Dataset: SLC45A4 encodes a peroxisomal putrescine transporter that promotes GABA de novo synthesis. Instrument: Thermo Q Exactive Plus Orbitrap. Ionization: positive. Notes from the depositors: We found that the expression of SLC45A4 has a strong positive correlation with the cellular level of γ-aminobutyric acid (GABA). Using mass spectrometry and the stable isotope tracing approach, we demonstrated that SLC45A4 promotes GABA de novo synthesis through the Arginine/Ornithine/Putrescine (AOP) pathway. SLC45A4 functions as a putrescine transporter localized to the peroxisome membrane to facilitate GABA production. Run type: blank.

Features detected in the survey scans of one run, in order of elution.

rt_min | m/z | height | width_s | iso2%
3.47 | 137.025 | 2.1e4 | 3 | -
3.47 | 128.071 | 2.0e4 | 3 | -
3.48 | 226.047 | 2.4e4 | 8 | -
3.48 | 181.169 | 2.3e4 | 22 | -
3.48 | 358.011 | 2.1e4 | 4 | -
3.49 | 133.101 | 2.8e4 | 116 | -
3.49 | 340.020 | 2.1e4 | 5 | -
3.49 | 195.031 | 2.1e4 | 2 | -
3.49 | 337.983 | 2.8e4 | 58 | -
3.49 | 187.192 | 2.4e4 | 12 | -
3.49 | 254.159 | 2.3e4 | 11 | -
3.50 | 227.211 | 2.5e4 | 16 | -
3.50 | 144.102 | 2.3e4 | 3 | -
3.50 | 227.183 | 2.3e4 | 5 | -
3.50 | 324.237 | 2.3e4 | 4 | -
3.50 | 161.096 | 2.2e4 | 4 | -
3.51 | 320.895 | 2.3e4 | 5 | -
3.51 | 343.970 | 2.3e4 | 7 | -
3.52 | 173.128 | 2.0e4 | 8 | -
3.52 | 172.112 | 2.7e4 | 54 | -
3.52 | 185.117 | 2.7e4 | 58 | -
3.52 | 112.076 | 2.5e4 | 60 | -
3.52 | 397.991 | 2.3e4 | 3 | -
3.52 | 210.133 | 2.3e4 | 12 | -
3.52 | 316.226 | 2.3e4 | 14 | -
3.52 | 572.933 | 2.2e4 | 3 | -
3.53 | 207.078 | 2.5e4 | 16 | -
3.53 | 308.206 | 2.4e4 | 12 | -
3.53 | 164.115 | 2.4e4 | 13 | -
3.54 | 95.061 | 2.6e4 | 19 | -
3.54 | 449.336 | 2.1e4 | 7 | -
3.54 | 162.969 | 2.6e4 | 43 | -
3.54 | 384.325 | 2.5e4 | 25 | -
3.54 | 135.080 | 2.4e4 | 22 | -
3.54 | 88.051 | 2.2e4 | 3 | -
3.55 | 226.072 | 2.9e4 | 47 | -
3.55 | 240.998 | 2.5e4 | 15 | -
3.55 | 372.318 | 2.4e4 | 5 | -
3.55 | 237.169 | 2.3e4 | 15 | -
3.56 | 109.101 | 2.3e4 | 6 | -
3.56 | 186.185 | 2.1e4 | 6 | -
3.56 | 195.031 | 2.1e4 | 4 | -
3.56 | 222.148 | 2.1e4 | 4 | -
3.57 | 142.086 | 2.6e4 | 9 | -
3.57 | 230.175 | 2.3e4 | 5 | -
3.57 | 82.053 | 2.9e4 | 15 | -
3.57 | 125.107 | 2.6e4 | 63 | -
3.57 | 408.285 | 2.4e4 | 11 | -
3.57 | 214.953 | 2.3e4 | 11 | -
3.58 | 282.191 | 2.7e4 | 25 | -
3.58 | 246.170 | 2.6e4 | 15 | -
3.58 | 182.138 | 2.4e4 | 23 | -
3.58 | 179.118 | 2.4e4 | 3 | -
3.58 | 144.102 | 2.3e4 | 11 | -
3.59 | 200.164 | 2.2e4 | 9 | -
3.60 | 184.056 | 3.3e4 | 167 | -
3.60 | 312.362 | 2.6e4 | 4 | -
3.60 | 316.320 | 2.3e4 | 4 | -
3.60 | 452.321 | 2.1e4 | 5 | -
3.61 | 331.001 | 2.3e4 | 10 | -
3.61 | 264.180 | 2.4e4 | 8 | -
3.61 | 195.044 | 2.3e4 | 8 | -
3.61 | 127.123 | 2.1e4 | 2 | -
3.62 | 307.247 | 2.2e4 | 2 | -
3.62 | 388.253 | 2.2e4 | 3 | -
3.62 | 218.138 | 2.1e4 | 5 | -
3.62 | 227.211 | 3.0e4 | 4 | -
3.63 | 98.072 | 4.1e4 | 531 | -
3.63 | 186.185 | 2.5e4 | 6 | -
3.63 | 207.078 | 2.3e4 | 4 | -
3.63 | 286.201 | 2.3e4 | 19 | -
3.63 | 324.042 | 2.2e4 | 12 | -
3.63 | 168.138 | 2.1e4 | 9 | -
3.63 | 356.990 | 2.1e4 | 5 | -
3.64 | 569.936 | 3.1e4 | 12 | -
3.64 | 256.263 | 2.2e4 | 16 | -
3.64 | 128.071 | 2.2e4 | 4 | -
3.64 | 316.125 | 2.6e4 | 17 | -
3.64 | 257.099 | 2.4e4 | 5 | -
3.64 | 278.955 | 2.2e4 | 5 | -
3.64 | 226.047 | 2.1e4 | 8 | -
3.65 | 186.024 | 2.6e4 | 23 | -
3.65 | 312.362 | 2.3e4 | 5 | -
3.66 | 445.383 | 2.2e4 | 4 | -
3.66 | 184.024 | 2.1e4 | 5 | -
3.66 | 187.192 | 2.1e4 | 7 | -
3.66 | 238.937 | 2.1e4 | 7 | -
3.67 | 207.027 | 3.0e4 | 14 | -
3.67 | 302.973 | 2.4e4 | 3 | -
3.67 | 247.154 | 2.3e4 | 6 | -
3.67 | 308.206 | 2.3e4 | 9 | -
3.68 | 408.285 | 2.4e4 | 4 | -
3.69 | 240.002 | 4.5e4 | 165 | -
3.69 | 153.091 | 2.2e4 | 4 | -
3.69 | 97.065 | 2.2e4 | 5 | -
3.70 | 301.949 | 2.9e4 | 85 | -
3.70 | 107.071 | 2.5e4 | 24 | -
3.70 | 181.169 | 2.1e4 | 9 | -
3.71 | 202.144 | 2.5e4 | 36 | -
3.71 | 240.998 | 2.6e4 | 14 | -
3.71 | 173.128 | 2.1e4 | 2 | -
3.72 | 151.123 | 2.3e4 | 3 | -
3.72 | 200.164 | 2.2e4 | 5 | -
3.72 | 204.016 | 4.6e4 | 181 | -
3.72 | 279.093 | 2.5e4 | 6 | -
3.72 | 95.086 | 2.1e4 | 11 | -
3.73 | 440.002 | 4.2e4 | 170 | -
3.73 | 164.115 | 2.4e4 | 8 | -
3.73 | 452.321 | 2.2e4 | 3 | -
3.73 | 144.175 | 2.1e4 | 8 | -
3.74 | 185.045 | 3.0e4 | 123 | -
3.74 | 238.180 | 2.5e4 | 56 | -
3.74 | 198.148 | 2.2e4 | 21 | -
3.74 | 449.336 | 2.4e4 | 4 | -
3.74 | 437.345 | 2.2e4 | 5 | -
3.75 | 107.120 | 2.8e4 | 19 | -
3.75 | 249.169 | 2.5e4 | 13 | -
3.75 | 372.319 | 2.3e4 | 7 | -
3.75 | 141.138 | 2.2e4 | 6 | -
3.75 | 363.171 | 2.1e4 | 5 | -
3.76 | 264.180 | 2.4e4 | 3 | -
3.76 | 195.031 | 2.2e4 | 8 | -
3.76 | 263.984 | 2.2e4 | 10 | -
3.76 | 177.148 | 2.0e4 | 6 | -
3.76 | 278.955 | 2.6e4 | 5 | -
3.76 | 316.125 | 2.5e4 | 12 | -
3.76 | 300.965 | 2.4e4 | 13 | -
3.77 | 142.086 | 2.6e4 | 15 | -
3.77 | 155.118 | 2.4e4 | 14 | -
3.77 | 572.933 | 2.4e4 | 3 | -
3.77 | 397.991 | 2.1e4 | 3 | -
3.78 | 324.237 | 2.3e4 | 7 | -
3.79 | 283.008 | 3.4e4 | 169 | -
3.79 | 172.112 | 3.0e4 | 68 | -
3.79 | 384.325 | 2.4e4 | 3 | -
3.79 | 388.253 | 2.0e4 | 4 | -
3.80 | 326.998 | 2.9e4 | 106 | -
3.80 | 183.101 | 2.5e4 | 24 | -
3.80 | 166.048 | 2.4e4 | 2 | -
3.80 | 210.149 | 2.2e4 | 6 | -
3.80 | 153.091 | 2.1e4 | 2 | -
3.81 | 340.021 | 2.6e4 | 17 | -
3.81 | 210.133 | 2.1e4 | 7 | -
3.81 | 181.169 | 2.1e4 | 4 | -
3.82 | 396.933 | 2.3e4 | 4 | -
3.82 | 316.320 | 2.3e4 | 12 | -
3.82 | 249.206 | 2.8e4 | 45 | -
3.82 | 254.159 | 2.5e4 | 5 | -
3.82 | 308.206 | 2.4e4 | 5 | -
3.82 | 167.118 | 2.1e4 | 10 | -
3.83 | 125.025 | 3.5e4 | 179 | -
3.83 | 158.117 | 2.7e4 | 106 | -
3.83 | 226.047 | 2.3e4 | 10 | -
3.83 | 166.107 | 2.3e4 | 6 | -
3.83 | 184.096 | 2.1e4 | 4 | -
3.84 | 200.164 | 2.4e4 | 6 | -
3.84 | 312.362 | 2.2e4 | 15 | -
3.84 | 144.102 | 2.1e4 | 6 | -
3.84 | 307.062 | 2.5e4 | 11 | -
3.84 | 356.990 | 2.4e4 | 12 | -
3.84 | 176.023 | 2.1e4 | 5 | -
3.85 | 324.041 | 2.5e4 | 3 | -
3.85 | 279.093 | 2.3e4 | 4 | -
3.85 | 339.970 | 2.1e4 | 5 | -
3.86 | 198.148 | 2.3e4 | 6 | -
3.86 | 91.055 | 2.3e4 | 27 | -
3.86 | 378.960 | 2.0e4 | 2 | -
3.86 | 535.883 | 2.6e4 | 4 | -
3.86 | 214.953 | 2.5e4 | 19 | -
3.86 | 207.078 | 2.4e4 | 6 | -
3.86 | 216.159 | 2.1e4 | 3 | -
3.87 | 82.053 | 2.7e4 | 7 | -
3.87 | 129.018 | 2.4e4 | 9 | -
3.87 | 195.032 | 2.1e4 | 3 | -
3.87 | 257.099 | 2.1e4 | 7 | -
3.88 | 331.002 | 2.8e4 | 10 | -
3.88 | 181.982 | 2.6e4 | 26 | -
3.88 | 372.319 | 2.4e4 | 8 | -
3.89 | 197.008 | 3.7e4 | 184 | -
3.89 | 130.123 | 2.7e4 | 26 | -
3.89 | 246.170 | 2.3e4 | 10 | -
3.89 | 186.148 | 2.6e4 | 38 | -
3.90 | 324.042 | 2.5e4 | 4 | -
3.90 | 538.880 | 2.2e4 | 7 | -
3.91 | 455.979 | 4.2e4 | 108 | -
3.91 | 266.955 | 2.6e4 | 47 | -
3.91 | 358.012 | 2.4e4 | 9 | -
3.91 | 282.191 | 2.2e4 | 5 | -
3.92 | 237.944 | 2.4e4 | 13 | -
3.92 | 437.345 | 2.4e4 | 13 | -
3.93 | 278.955 | 2.7e4 | 7 | -
3.93 | 308.206 | 2.5e4 | 3 | -
3.93 | 195.044 | 2.3e4 | 14 | -
3.93 | 227.211 | 2.1e4 | 6 | -
3.93 | 164.115 | 2.6e4 | 4 | -
3.93 | 207.027 | 2.5e4 | 6 | -
3.93 | 403.232 | 2.2e4 | 3 | -
3.93 | 316.320 | 2.1e4 | 8 | -
3.94 | 186.185 | 2.8e4 | 33 | -
3.94 | 286.201 | 2.3e4 | 6 | -
3.94 | 569.936 | 2.7e4 | 15 | -
3.94 | 187.192 | 2.6e4 | 6 | -
3.95 | 153.091 | 2.3e4 | 5 | -
3.95 | 262.113 | 2.3e4 | 4 | -
3.95 | 200.164 | 2.3e4 | 7 | -
3.95 | 183.102 | 2.3e4 | 4 | -
3.95 | 196.952 | 2.2e4 | 8 | -
3.96 | 144.175 | 2.2e4 | 20 | -
3.96 | 95.061 | 2.5e4 | 9 | -
3.96 | 384.325 | 2.2e4 | 3 | -
3.98 | 141.091 | 2.2e4 | 3 | -
3.98 | 180.102 | 2.1e4 | 2 | -
3.98 | 423.944 | 2.4e4 | 24 | -
3.98 | 343.971 | 2.2e4 | 28 | -
3.98 | 105.043 | 2.1e4 | 5 | -
3.99 | 315.963 | 2.7e4 | 82 | -
3.99 | 372.318 | 2.6e4 | 20 | -
3.99 | 339.970 | 2.1e4 | 5 | -
3.99 | 112.979 | 4.2e4 | 183 | -
3.99 | 181.982 | 2.6e4 | 24 | -
3.99 | 128.071 | 2.5e4 | 11 | -
3.99 | 331.002 | 2.4e4 | 6 | -
3.99 | 135.080 | 2.4e4 | 11 | -
3.99 | 168.138 | 2.3e4 | 8 | -
4.00 | 184.024 | 2.2e4 | 12 | -
4.00 | 196.004 | 2.2e4 | 4 | -
4.01 | 237.169 | 2.2e4 | 7 | -
4.01 | 210.149 | 2.2e4 | 3 | -
4.01 | 161.096 | 2.1e4 | 12 | -
4.01 | 363.171 | 2.1e4 | 3 | -
4.02 | 316.125 | 2.3e4 | 7 | -
4.03 | 239.665 | 2.5e4 | 12 | -
4.03 | 256.263 | 2.1e4 | 3 | -
4.03 | 280.175 | 3.0e4 | 100 | -
4.03 | 324.041 | 2.6e4 | 5 | -
4.03 | 198.148 | 2.4e4 | 5 | -
4.03 | 186.024 | 2.2e4 | 4 | -
4.03 | 207.078 | 2.1e4 | 3 | -
4.03 | 384.325 | 2.0e4 | 2 | -
4.04 | 197.157 | 2.3e4 | 6 | -
4.04 | 162.969 | 2.3e4 | 2 | -
4.04 | 210.133 | 2.5e4 | 6 | -
4.04 | 286.201 | 2.3e4 | 9 | -
4.04 | 308.206 | 2.1e4 | 9 | -
4.05 | 230.175 | 2.1e4 | 5 | -
4.06 | 112.087 | 2.4e4 | 20 | -
4.06 | 324.237 | 2.4e4 | 14 | -
4.06 | 186.043 | 4.5e4 | 178 | -
4.06 | 323.189 | 2.7e4 | 34 | -
4.06 | 182.138 | 2.6e4 | 6 | -
4.06 | 135.080 | 2.5e4 | 16 | -
4.06 | 227.211 | 2.3e4 | 8 | -
4.08 | 316.320 | 2.2e4 | 4 | -
4.08 | 282.191 | 2.6e4 | 5 | -
4.09 | 129.139 | 2.5e4 | 21 | -
4.09 | 312.362 | 2.4e4 | 8 | -
4.09 | 207.078 | 2.3e4 | 3 | -
4.09 | 105.043 | 2.5e4 | 6 | -
4.09 | 153.091 | 2.4e4 | 10 | -
4.09 | 278.955 | 2.3e4 | 14 | -
4.09 | 227.164 | 2.1e4 | 5 | -
4.09 | 152.128 | 2.0e4 | 9 | -
4.10 | 197.992 | 4.6e4 | 176 | -
4.10 | 289.292 | 2.5e4 | 44 | -
4.10 | 339.970 | 2.4e4 | 2 | -
4.10 | 420.278 | 2.4e4 | 7 | -
4.10 | 388.253 | 2.2e4 | 2 | -
4.11 | 316.226 | 2.8e4 | 49 | -
4.11 | 103.087 | 2.5e4 | 9 | -
4.11 | 257.099 | 2.4e4 | 12 | -
4.11 | 187.192 | 2.6e4 | 15 | -
4.11 | 237.169 | 2.3e4 | 5 | -
4.12 | 198.148 | 2.3e4 | 4 | -
4.12 | 180.995 | 2.2e4 | 11 | -
4.13 | 396.932 | 2.5e4 | 5 | -
4.13 | 184.096 | 2.3e4 | 13 | -
4.13 | 282.894 | 2.3e4 | 14 | -
4.13 | 197.157 | 2.3e4 | 7 | -
4.13 | 167.118 | 2.2e4 | 9 | -
4.13 | 256.263 | 2.1e4 | 7 | -
4.13 | 95.061 | 2.4e4 | 10 | -
4.14 | 331.002 | 2.5e4 | 6 | -
4.14 | 210.149 | 2.2e4 | 12 | -
4.14 | 340.021 | 2.3e4 | 11 | -
4.14 | 181.169 | 2.2e4 | 6 | -
4.14 | 414.952 | 2.1e4 | 4 | -
4.15 | 164.115 | 2.4e4 | 9 | -
4.16 | 129.018 | 2.3e4 | 12 | -
4.16 | 230.175 | 2.2e4 | 7 | -
4.16 | 196.004 | 2.0e4 | 8 | -
4.16 | 422.289 | 2.0e4 | 3 | -
4.16 | 298.994 | 4.1e4 | 176 | -
4.16 | 408.285 | 2.7e4 | 26 | -
4.16 | 480.978 | 2.5e4 | 20 | -
4.16 | 128.071 | 2.4e4 | 14 | -
4.16 | 339.971 | 2.3e4 | 7 | -
4.17 | 80.050 | 2.9e4 | 192 | -
4.17 | 227.183 | 2.5e4 | 6 | -
4.17 | 324.237 | 2.3e4 | 12 | -
4.17 | 129.139 | 2.3e4 | 2 | -
4.17 | 388.253 | 2.3e4 | 10 | -
4.17 | 289.292 | 2.1e4 | 6 | -
4.18 | 316.320 | 2.2e4 | 10 | -
4.18 | 237.944 | 2.1e4 | 4 | -
4.18 | 569.935 | 2.1e4 | 2 | -
4.19 | 300.965 | 2.6e4 | 23 | -
4.19 | 222.112 | 2.5e4 | 12 | -
4.19 | 227.164 | 2.2e4 | 5 | -
4.19 | 260.044 | 4.4e4 | 175 | -
4.19 | 207.078 | 2.2e4 | 5 | -
4.21 | 331.001 | 2.4e4 | 5 | -
4.21 | 299.981 | 2.3e4 | 8 | -
4.22 | 403.232 | 2.5e4 | 11 | -
4.22 | 144.102 | 2.3e4 | 12 | -
4.22 | 164.115 | 2.2e4 | 3 | -
4.23 | 226.072 | 2.4e4 | 6 | -
4.23 | 91.055 | 2.3e4 | 6 | -
4.23 | 356.990 | 2.1e4 | 5 | -
4.23 | 185.117 | 2.8e4 | 27 | -
4.23 | 384.325 | 2.5e4 | 11 | -
4.23 | 324.041 | 2.3e4 | 2 | -
4.24 | 207.027 | 2.4e4 | 14 | -
4.24 | 237.196 | 2.1e4 | 2 | -
4.25 | 569.936 | 2.9e4 | 2 | -
4.25 | 166.107 | 2.8e4 | 10 | -
4.25 | 177.148 | 2.1e4 | 2 | -
4.26 | 572.933 | 3.1e4 | 3 | -
4.26 | 343.971 | 2.7e4 | 41 | -
4.26 | 162.969 | 2.6e4 | 6 | -
4.26 | 197.157 | 2.2e4 | 5 | -
4.26 | 237.169 | 2.2e4 | 3 | -
4.26 | 157.170 | 3.7e4 | 170 | -
4.26 | 182.138 | 2.4e4 | 21 | -
4.26 | 195.044 | 2.1e4 | 5 | -
4.27 | 167.118 | 2.9e4 | 3 | -
4.27 | 112.087 | 2.4e4 | 3 | -
4.28 | 230.175 | 2.4e4 | 9 | -
4.28 | 105.043 | 2.2e4 | 7 | -
4.28 | 254.159 | 2.6e4 | 9 | -
4.29 | 249.169 | 2.9e4 | 26 | -
4.31 | 226.047 | 2.3e4 | 17 | -
4.31 | 180.995 | 2.1e4 | 5 | -
4.31 | 282.191 | 2.3e4 | 24 | -
4.32 | 149.013 | 2.3e4 | 4 | -
4.32 | 175.985 | 2.3e4 | 5 | -
4.32 | 141.091 | 2.1e4 | 5 | -
4.33 | 342.975 | 3.9e4 | 179 | -
4.33 | 294.206 | 2.6e4 | 15 | -
4.33 | 187.192 | 2.3e4 | 2 | -
4.33 | 109.101 | 2.3e4 | 7 | -
4.33 | 286.201 | 2.2e4 | 5 | -
4.33 | 247.154 | 2.7e4 | 61 | -
4.35 | 237.169 | 2.4e4 | 4 | -
4.35 | 239.665 | 2.8e4 | 24 | -
4.35 | 142.086 | 2.8e4 | 42 | -
4.36 | 282.894 | 2.6e4 | 35 | -
4.36 | 173.128 | 2.5e4 | 29 | -
4.36 | 237.978 | 2.5e4 | 5 | -
4.36 | 107.120 | 2.5e4 | 13 | -
4.36 | 135.080 | 2.4e4 | 4 | -
4.36 | 112.087 | 2.4e4 | 4 | -
4.36 | 222.112 | 2.4e4 | 6 | -
4.36 | 184.096 | 2.1e4 | 11 | -
4.37 | 331.001 | 2.9e4 | 6 | -
4.37 | 340.021 | 2.3e4 | 5 | -
4.37 | 214.953 | 2.3e4 | 12 | -
4.37 | 318.191 | 2.1e4 | 2 | -
4.37 | 181.169 | 2.1e4 | 5 | -
4.37 | 344.983 | 2.0e4 | 5 | -
4.38 | 569.936 | 2.4e4 | 3 | -
4.38 | 372.319 | 2.1e4 | 5 | -
4.38 | 227.183 | 2.6e4 | 21 | -
4.38 | 164.115 | 2.1e4 | 11 | -
4.39 | 229.235 | 2.7e4 | 120 | -
4.39 | 185.045 | 2.7e4 | 6 | -
4.39 | 279.093 | 2.5e4 | 8 | -
4.39 | 299.981 | 2.3e4 | 5 | -
4.40 | 392.348 | 2.9e4 | 44 | -
4.40 | 95.061 | 2.5e4 | 26 | -
4.40 | 226.048 | 2.3e4 | 6 | -
4.40 | 356.990 | 2.2e4 | 6 | -
4.40 | 254.996 | 4.4e4 | 170 | -
4.40 | 144.102 | 2.4e4 | 13 | -
4.40 | 256.263 | 2.3e4 | 2 | -
4.40 | 237.196 | 2.1e4 | 8 | -
4.40 | 179.118 | 2.1e4 | 5 | -
4.41 | 197.157 | 2.1e4 | 7 | -
4.42 | 129.018 | 2.7e4 | 5 | -
4.42 | 183.102 | 2.6e4 | 30 | -
4.43 | 149.013 | 2.4e4 | 8 | -
4.43 | 187.192 | 2.3e4 | 6 | -
4.43 | 324.237 | 2.3e4 | 6 | -
4.43 | 388.253 | 2.6e4 | 7 | -
4.43 | 257.099 | 2.5e4 | 14 | -
4.43 | 266.955 | 2.4e4 | 6 | -
4.43 | 198.149 | 2.2e4 | 2 | -
4.44 | 532.160 | 3.2e4 | 192 | -
4.44 | 227.211 | 2.5e4 | 18 | -
4.44 | 464.372 | 2.4e4 | 2 | -
4.44 | 237.169 | 2.0e4 | 5 | -
